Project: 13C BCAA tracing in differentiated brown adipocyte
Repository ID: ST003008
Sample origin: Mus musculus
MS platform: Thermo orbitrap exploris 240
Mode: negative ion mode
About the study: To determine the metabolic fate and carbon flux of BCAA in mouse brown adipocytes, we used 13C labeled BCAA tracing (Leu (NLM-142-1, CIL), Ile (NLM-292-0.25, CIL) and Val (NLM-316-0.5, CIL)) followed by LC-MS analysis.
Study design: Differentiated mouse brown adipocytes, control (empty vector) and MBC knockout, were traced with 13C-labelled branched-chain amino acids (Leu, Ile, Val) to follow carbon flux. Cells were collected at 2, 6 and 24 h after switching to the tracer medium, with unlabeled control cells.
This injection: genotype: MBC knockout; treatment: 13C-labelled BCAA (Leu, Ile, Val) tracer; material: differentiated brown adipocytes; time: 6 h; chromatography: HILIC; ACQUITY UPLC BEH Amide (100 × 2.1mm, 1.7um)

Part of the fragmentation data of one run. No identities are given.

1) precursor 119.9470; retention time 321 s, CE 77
[61.9884, 100.0]
[119.9473, 6.6]

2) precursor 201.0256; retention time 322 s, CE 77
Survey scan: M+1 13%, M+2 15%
[59.0139, 100.0]
[157.0358, 6.0]
[201.0256, 11.0]

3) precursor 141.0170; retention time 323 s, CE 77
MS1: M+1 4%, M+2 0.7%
[59.0139, 100.0]

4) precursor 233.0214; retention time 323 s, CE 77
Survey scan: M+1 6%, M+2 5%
[61.9884, 100.0]
[97.0659, 3.8]

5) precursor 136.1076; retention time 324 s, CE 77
[66.0099, 1.1]
[108.0457, 0.7]
[136.1076, 100.0]

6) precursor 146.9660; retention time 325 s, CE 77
[45.9935, 3.2]
[46.9961, 5.0]
[61.9884, 100.0]

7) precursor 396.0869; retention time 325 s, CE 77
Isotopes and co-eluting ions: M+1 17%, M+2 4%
[61.9884, 100.0]

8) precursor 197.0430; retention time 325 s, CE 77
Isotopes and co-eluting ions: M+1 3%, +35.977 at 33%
[45.9935, 4.0]
[61.9884, 100.0]
[76.9701, 6.8]
[126.0565, 5.5]
[154.9478, 5.2]
[178.9838, 12.8]

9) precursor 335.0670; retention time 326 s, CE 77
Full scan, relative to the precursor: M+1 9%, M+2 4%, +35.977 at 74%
[61.9884, 100.0]
[80.9953, 3.2]

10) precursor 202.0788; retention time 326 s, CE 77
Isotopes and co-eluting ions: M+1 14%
[59.0139, 100.0]
[61.9884, 13.5]
[69.8975, 3.1]
[174.9919, 3.1]

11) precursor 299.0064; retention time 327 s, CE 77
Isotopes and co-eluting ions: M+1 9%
[59.0139, 87.7]
[61.9884, 10.2]
[174.9925, 32.5]
[217.0031, 100.0]

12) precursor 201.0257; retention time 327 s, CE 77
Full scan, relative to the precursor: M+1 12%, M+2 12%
[59.0139, 100.0]
[157.0356, 6.3]
[201.0256, 9.0]

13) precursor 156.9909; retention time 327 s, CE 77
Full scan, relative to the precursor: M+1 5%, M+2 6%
[59.0139, 100.0]
[112.9226, 14.1]

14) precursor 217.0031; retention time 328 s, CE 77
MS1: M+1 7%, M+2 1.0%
[59.0139, 100.0]
[174.9926, 25.3]
[217.0031, 16.7]

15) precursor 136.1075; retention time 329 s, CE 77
[66.0098, 1.6]
[93.0458, 1.4]
[108.0455, 1.3]
[109.9420, 0.8]
[136.1075, 100.0]

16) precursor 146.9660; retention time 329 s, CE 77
[61.9884, 100.0]

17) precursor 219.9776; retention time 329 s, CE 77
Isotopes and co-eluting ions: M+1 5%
[59.0140, 3.5]
[61.9883, 100.0]

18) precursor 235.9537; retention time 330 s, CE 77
[59.0139, 100.0]
[61.9884, 76.1]
[105.8892, 4.7]
[112.0384, 4.5]
[121.0408, 30.6]
[122.0250, 9.9]
[154.0965, 3.8]
[166.1798, 3.9]
[177.1740, 4.0]
[179.1192, 11.5]
[191.9845, 5.6]
[206.1385, 4.5]
[208.9509, 4.7]

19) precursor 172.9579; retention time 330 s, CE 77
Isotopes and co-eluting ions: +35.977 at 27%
[61.9885, 8.0]
[76.9701, 26.1]
[154.9475, 100.0]
[172.9583, 10.5]

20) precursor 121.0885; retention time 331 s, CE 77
[44.9811, 0.9]
[52.9946, 1.0]
[61.9884, 6.0]
[93.0345, 1.4]
[95.0463, 0.9]
[98.0224, 0.9]
[119.0151, 1.0]
[121.0886, 100.0]

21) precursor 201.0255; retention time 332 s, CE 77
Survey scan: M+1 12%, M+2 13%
[59.0138, 100.0]
[157.0357, 7.3]
[201.0255, 11.3]

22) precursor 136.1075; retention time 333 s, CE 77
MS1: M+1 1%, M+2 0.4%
[66.0098, 2.6]
[108.0455, 1.8]
[109.9421, 1.5]
[136.1075, 100.0]

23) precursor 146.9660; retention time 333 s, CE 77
[45.9935, 3.3]
[61.9884, 100.0]

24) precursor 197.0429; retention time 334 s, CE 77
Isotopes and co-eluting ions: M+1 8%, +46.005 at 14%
[48.0593, 5.5]
[55.9186, 4.6]
[58.0375, 4.9]
[61.9884, 100.0]
[65.0147, 6.5]
[68.0887, 4.5]
[110.9284, 4.5]
[124.0075, 8.2]
[126.0564, 12.6]
[167.1655, 4.8]
[178.9842, 13.4]

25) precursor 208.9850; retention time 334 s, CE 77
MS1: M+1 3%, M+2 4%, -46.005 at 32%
[61.9884, 47.7]
[79.9574, 27.2]
[124.0074, 100.0]

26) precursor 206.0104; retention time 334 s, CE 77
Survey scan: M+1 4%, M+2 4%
[79.9573, 34.6]
[124.0074, 100.0]

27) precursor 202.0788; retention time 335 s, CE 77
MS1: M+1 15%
[49.0359, 5.6]
[57.0066, 5.0]
[59.0139, 100.0]
[60.0318, 5.4]
[118.9668, 5.5]
[158.1774, 5.2]
[174.9928, 7.8]

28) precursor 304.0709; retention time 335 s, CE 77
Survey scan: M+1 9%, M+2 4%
[79.9574, 30.5]
[124.0074, 100.0]

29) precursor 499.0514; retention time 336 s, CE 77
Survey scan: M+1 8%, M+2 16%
[79.9573, 39.1]
[124.0074, 100.0]
[249.0220, 7.5]

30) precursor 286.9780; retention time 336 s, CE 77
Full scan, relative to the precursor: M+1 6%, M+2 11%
[79.9574, 34.5]
[124.0074, 100.0]
